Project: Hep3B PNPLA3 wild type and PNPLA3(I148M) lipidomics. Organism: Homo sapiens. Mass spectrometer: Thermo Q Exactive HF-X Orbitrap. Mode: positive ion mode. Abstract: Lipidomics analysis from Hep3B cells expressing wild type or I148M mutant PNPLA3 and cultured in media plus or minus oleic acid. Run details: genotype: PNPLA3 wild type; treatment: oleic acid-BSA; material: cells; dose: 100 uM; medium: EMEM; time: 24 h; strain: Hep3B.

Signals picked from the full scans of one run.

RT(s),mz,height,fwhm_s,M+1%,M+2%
685,772.7756,2.3e6,9,-,-
685,761.3639,1.1e6,4,-,-
685,302.7885,9.9e5,7,-,-
686,1515.0609,5.2e6,7,-,-
686,1483.0579,3.0e6,10,68,-
686,760.3753,2.4e6,9,-,-
687,1675.0931,1.6e6,3,-,-
687,1550.1156,6.1e6,9,76,50
687,758.6964,1.3e6,8,-,-
687,1679.1106,1.2e6,5,125,-
687,737.5876,7.2e5,8,-,-
688,1558.0850,2.5e6,8,93,54
688,1507.0911,2.4e6,9,121,-
688,771.5135,2.3e6,8,-,-
688,1521.0846,8.8e5,6,-,-
689,1542.1522,5.7e6,12,89,52
689,653.5492,4.7e6,7,59,-
689,764.7096,3.4e6,17,-,-
689,214.3928,2.2e6,7,-,-
689,850.5598,2.2e6,17,-,-
689,913.5794,2.1e6,13,52,-
689,810.5251,2.0e6,12,-,-
689,1546.1005,1.7e6,11,-,-
689,765.7263,1.6e6,24,-,-
689,1538.0738,1.3e6,3,-,-
689,1581.0877,1.1e6,5,-,-
689,1593.1659,1.1e6,13,-,-
689,757.5556,8.1e5,7,-,-
690,651.5344,4.3e6,7,-,-
690,752.5018,3.5e6,24,-,-
690,802.6068,2.1e6,9,-,-
690,1576.1240,1.6e6,14,98,-
690,1570.1730,1.5e6,5,-,-
690,736.5861,8.6e5,10,-,-
691,792.0625,1.3e6,10,-,-
691,822.5393,1.3e6,14,-,-
691,1535.1066,1.1e6,9,-,-
692,1547.1019,1.2e6,13,-,-
692,851.5610,1.1e6,14,-,-
692,538.5183,8.1e5,4,-,-
693,575.5027,6.4e6,11,47,-
693,723.5100,3.7e6,15,49,23
693,1475.0849,2.3e6,16,-,-
693,1502.1065,1.8e6,12,-,-
693,779.1908,1.3e6,15,-,-
693,863.5625,1.3e6,10,-,-
693,738.5048,1.3e6,10,64,-
694,791.0464,2.6e6,12,-,-
694,778.2007,2.4e6,11,-,-
694,282.2786,1.4e6,12,-,-
694,880.5892,3.1e6,7,64,-
694,816.5501,9.5e5,5,-,-
694,1570.0945,9.0e5,11,119,-
695,1569.1670,2.5e6,11,-,-
695,1587.0850,1.7e6,10,102,-
695,828.6223,1.6e6,13,-,-
695,1596.1221,1.5e6,10,105,-
695,1578.0727,1.3e6,10,-,-
695,1559.1202,1.3e6,4,109,-
695,703.5407,7.5e5,6,-,-
696,731.6047,2.2e6,9,-,-
696,790.5795,1.4e6,9,-,-
696,829.6245,1.3e6,9,-,-
696,817.5916,1.1e6,11,-,-
696,628.5059,5.4e5,7,-,-
697,797.5304,2.9e6,9,56,-
697,1624.0772,2.6e6,6,106,66
697,1574.0665,1.2e6,7,87,-
697,1531.0743,1.0e6,7,-,-
697,564.5337,1.0e6,12,-,-
697,1601.0799,9.1e5,9,-,-
697,657.5278,8.6e5,6,-,-
697,736.6582,7.0e5,4,-,-
697,718.6454,5.9e5,6,-,-
697,1503.1064,5.5e5,8,-,-
698,1554.0726,5.4e6,6,102,48
698,770.5696,3.8e6,15,68,-
698,834.5273,3.5e6,12,48,-
698,1528.1255,1.3e6,7,-,-
698,1504.0567,1.3e6,6,100,-
698,745.6549,8.3e5,9,-,-
698,748.4915,6.6e5,6,-,-
699,1484.0676,3.2e6,5,92,47
699,816.5897,1.8e6,10,-,-
699,846.6006,1.4e6,7,-,-
699,1579.0737,1.2e6,13,117,-
699,1589.0903,1.1e6,9,-,-
700,656.5241,1.5e6,9,-,-
701,820.5842,5.4e6,11,66,-
701,728.5219,1.8e6,8,53,-
701,644.4938,1.2e6,60,-,-
701,1650.0932,1.1e6,6,94,-
701,666.6010,7.6e5,10,-,-
702,653.5491,2.8e6,9,53,-
702,796.5239,1.4e6,18,-,-
702,864.5710,1.3e6,15,-,-
702,1581.0922,1.0e6,7,109,-
702,684.6105,6.3e5,5,-,-
703,816.5735,5.4e6,6,49,19
703,860.5403,1.4e6,11,73,-
